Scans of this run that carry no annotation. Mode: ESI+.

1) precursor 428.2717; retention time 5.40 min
85.034|217 107.091|66 133.105|59 135.122|55 145.105|77 147.122|74 149.136|51 159.121|115
161.136|63 199.152|62 213.167|74 223.209|53 227.184|53 245.157|81 247.171|61 287.225|129
325.241|69 337.257|72 355.266|1000 356.270|249 373.277|121 411.224|134

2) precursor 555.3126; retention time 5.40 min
85.034|193 105.075|40 119.089|68 122.032|63 130.055|32 130.091|115 131.075|34 133.106|57
144.106|112 164.042|53 183.070|64 189.168|98 203.184|75 243.147|40 274.114|68 333.209|224
334.214|54 378.266|40 394.294|30 426.273|44 455.312|34 555.312|1000

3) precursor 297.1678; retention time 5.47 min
95.055|58 105.075|59 115.010|67 123.049|1000 124.052|169 125.058|70 133.055|56 134.066|59
145.073|79 147.122|69 151.033|67 153.072|87 154.079|287 160.061|56 174.095|543 180.076|86
191.064|168 203.115|404 231.099|56 232.138|256 249.108|117 261.152|62

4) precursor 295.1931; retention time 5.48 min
107.090|105 123.049|1000 124.051|78 133.022|79 133.107|90 134.063|188 135.121|95 137.064|100
145.073|83 147.120|76 153.074|96 154.081|422 160.061|107 163.080|85 174.095|441 191.063|97
203.116|341 215.118|84 224.129|231 232.137|182 233.133|88 249.102|79

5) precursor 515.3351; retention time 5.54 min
159.121|18 184.076|23 195.104|34 395.228|25 413.239|138 414.252|21 429.236|54 430.238|20
431.248|244 432.257|56 444.208|18 447.245|40 447.294|87 449.261|303 450.264|65 465.254|64
467.270|319 468.273|64 495.268|19 512.310|25 513.320|122 515.336|1000

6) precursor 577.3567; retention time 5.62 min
85.034|13 123.049|14 142.943|21 333.242|22 465.263|10 483.282|15 494.347|81 495.350|34
499.277|10 501.288|12 503.320|96 504.327|29 505.336|450 506.338|121 507.304|14 507.340|21
574.289|9 575.339|277 577.357|1000

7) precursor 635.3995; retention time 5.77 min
505.336|5 536.238|31 563.379|222 564.381|68 565.385|11 635.400|1000

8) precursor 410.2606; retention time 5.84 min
95.091|167 107.091|193 121.105|250 133.105|225 135.121|186 145.105|556 147.121|323 149.138|167
159.122|303 161.137|240 173.137|253 199.153|192 201.169|169 213.167|229 215.183|210 309.257|733
310.262|165 337.253|235 355.265|1000 357.279|188 392.253|160 395.299|203

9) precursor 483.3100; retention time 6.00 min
95.088|41 121.105|43 147.123|54 149.100|304 175.116|72 184.077|77 189.132|90 201.169|48
299.139|80 317.182|104 333.238|78 335.193|448 336.192|78 343.129|43 353.200|305 354.208|51
460.204|67 465.297|91 467.210|163 478.214|61 481.290|115 483.310|1000

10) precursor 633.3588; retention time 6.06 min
85.034|98 95.090|65 117.073|39 122.032|40 130.089|97 131.074|50 131.091|44 144.107|75
145.105|41 148.102|47 164.041|51 243.150|40 274.114|55 411.253|71 536.234|216 537.245|52
548.355|95 548.860|44 554.250|46 563.375|279 564.381|56 633.358|1000

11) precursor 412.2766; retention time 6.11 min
95.091|106 107.089|87 109.105|99 121.106|108 133.106|107 135.122|138 145.106|71 147.122|176
149.136|126 161.136|139 163.152|73 175.152|107 189.168|70 195.143|69 201.167|68 215.184|136
221.157|107 247.174|116 261.189|82 357.282|1000 358.285|298 395.228|135

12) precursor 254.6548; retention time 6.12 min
81.076|404 93.075|448 95.091|598 97.973|282 105.076|464 107.090|649 109.106|417 119.090|440
121.107|300 130.052|379 143.059|338 150.067|358 170.083|717 175.032|312 177.091|478 178.098|285
193.043|323 197.106|344 199.069|325 203.063|332 217.080|482 225.137|1000

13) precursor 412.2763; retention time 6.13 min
95.091|115 107.090|84 109.106|89 119.091|82 121.106|108 133.107|87 135.122|169 147.121|172
149.137|153 159.122|78 161.138|187 163.152|80 175.152|84 195.143|90 215.182|148 221.159|106
247.174|132 261.188|82 275.205|104 357.282|1000 358.285|229 395.228|86

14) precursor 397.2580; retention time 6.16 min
85.033|168 91.060|45 95.091|94 105.075|40 107.089|63 109.106|45 133.067|43 133.105|37
135.121|93 144.106|55 145.107|34 147.122|99 153.098|33 161.135|53 181.125|36 189.170|58
195.144|53 215.186|76 221.158|47 357.280|171 358.283|43 397.258|1000

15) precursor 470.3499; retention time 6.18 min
81.076|33 85.034|450 95.091|54 107.089|33 109.106|56 119.091|49 121.106|165 133.106|59
135.121|154 144.106|129 147.121|70 149.136|52 159.121|38 161.136|65 165.132|42 241.199|50
259.209|56 277.219|355 278.222|78 361.240|89 379.251|101 470.350|1000

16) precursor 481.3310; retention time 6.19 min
149.101|24 189.129|13 191.109|22 306.232|16 306.282|564 307.286|199 308.289|25 313.216|39
333.241|12 335.188|27 341.211|29 353.204|22 397.274|86 398.277|23 431.247|18 432.253|32
435.245|13 437.266|86 438.268|20 450.268|31 463.319|12 481.330|1000

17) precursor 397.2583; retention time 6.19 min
85.035|552 107.089|101 109.106|232 119.089|99 121.105|91 133.107|121 135.084|70 135.120|143
137.136|80 144.107|116 145.107|70 147.121|145 149.136|87 157.105|96 159.122|85 161.136|162
185.136|68 217.196|80 357.282|186 358.285|89 381.323|115 397.257|1000

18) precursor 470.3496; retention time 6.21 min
81.076|51 85.034|509 93.075|55 95.091|57 107.091|56 121.106|154 133.105|60 135.121|182
144.106|143 145.108|58 147.120|92 149.137|75 151.117|48 161.137|60 165.130|49 175.152|53
259.208|56 277.220|319 278.223|89 361.241|97 379.251|116 470.350|1000

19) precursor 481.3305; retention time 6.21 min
121.105|9 149.100|24 191.108|22 306.282|385 307.285|147 308.290|23 313.217|37 315.233|10
335.192|16 341.211|31 342.215|10 353.197|12 357.281|9 397.273|78 398.277|28 432.252|17
437.266|57 450.265|24 463.320|15 464.319|11 479.275|11 481.331|1000

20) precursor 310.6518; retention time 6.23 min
105.075|130 107.090|153 119.090|109 123.049|320 145.106|213 147.120|125 159.121|125 184.009|126
186.027|194 199.150|110 202.021|292 204.036|176 220.033|432 222.050|227 227.183|113 230.017|205
238.042|428 240.057|316 248.027|852 266.037|1000 267.038|181 284.048|176

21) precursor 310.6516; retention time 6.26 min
95.091|80 105.076|92 119.091|84 123.049|221 145.108|108 147.122|92 159.120|95 186.026|134
202.022|234 204.035|147 220.031|345 222.047|193 227.181|81 230.016|195 238.041|415 239.182|103
240.057|277 248.026|515 249.030|94 266.037|1000 267.039|119 284.049|130

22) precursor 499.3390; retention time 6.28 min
187.037|11 195.005|33 333.244|48 355.227|10 461.293|32 461.797|29 479.314|21 496.309|10
497.322|440 497.807|61 499.341|1000

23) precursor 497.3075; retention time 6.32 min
131.075|56 133.106|30 149.101|32 165.095|36 184.078|62 194.108|39 195.007|42 201.102|48
333.242|80 335.192|40 353.203|88 367.218|109 368.229|40 385.225|79 449.262|35 461.294|361
461.794|211 462.298|68 479.319|46 480.323|32 495.307|226 497.308|1000

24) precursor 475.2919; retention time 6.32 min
109.107|125 131.072|79 135.125|102 149.102|133 159.121|59 181.087|69 189.134|79 201.099|128
201.168|57 230.121|71 306.284|728 307.283|81 327.176|66 413.240|90 431.245|121 439.280|258
439.784|130 447.233|75 449.261|257 467.275|128 473.324|211 475.291|1000

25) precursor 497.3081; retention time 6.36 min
93.075|44 109.106|49 161.135|43 179.073|41 184.078|101 195.007|56 230.119|59 317.181|52
333.244|94 335.192|99 349.210|57 353.198|49 357.284|53 367.218|231 385.232|59 449.261|86
461.293|181 461.792|120 479.306|44 481.315|55 495.307|389 497.313|1000

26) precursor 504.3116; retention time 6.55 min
103.082|28 121.105|30 131.074|75 135.119|25 152.065|20 171.115|21 173.139|24 174.095|22
195.006|84 201.100|76 230.119|49 259.142|28 367.216|22 449.254|20 468.298|323 468.801|193
469.302|65 501.286|31 501.358|151 502.317|32 502.358|90 504.310|1000

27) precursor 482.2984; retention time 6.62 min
105.072|51 131.072|50 135.122|68 145.106|40 149.104|52 151.116|53 165.097|37 177.130|44
189.132|69 307.284|91 308.297|1000 309.301|168 333.240|126 397.271|62 446.279|71 446.792|38
463.282|43 465.287|37 479.281|75 480.282|50 482.299|965

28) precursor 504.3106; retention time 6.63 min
119.089|47 121.105|54 147.121|80 149.096|47 184.074|98 195.005|102 347.192|50 353.214|56
468.298|94 468.796|82 469.295|58 487.319|72 501.306|114 501.357|287 502.363|132 504.310|1000

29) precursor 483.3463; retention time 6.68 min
95.091|8 109.104|6 126.025|5 145.108|6 149.138|7 159.125|11 189.130|6 208.068|7
232.154|9 308.296|53 309.302|18 333.243|7 335.197|7 441.337|5 446.289|13 463.295|6
464.292|8 481.330|124 483.346|1000

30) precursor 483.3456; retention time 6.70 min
95.091|7 109.106|8 133.105|10 149.104|5 232.152|7 259.160|6 308.301|32 309.304|12
333.240|10 395.252|6 446.287|9 446.785|6 463.287|6 464.287|7 481.244|6 481.326|122
483.346|1000

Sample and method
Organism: Mus musculus
Mass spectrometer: impact
This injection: health: healthy; material: feces; latitude and longitude as deposited: 32.84 N, 117.26 W; extract: 50% methanol; infection phase: post; time: day 21 post-infection; treatment: uninfected control; method: LC-MS C18 positive ESI, maXis Impact
Tags: Chagas, fecal, Trypanosoma cruzi
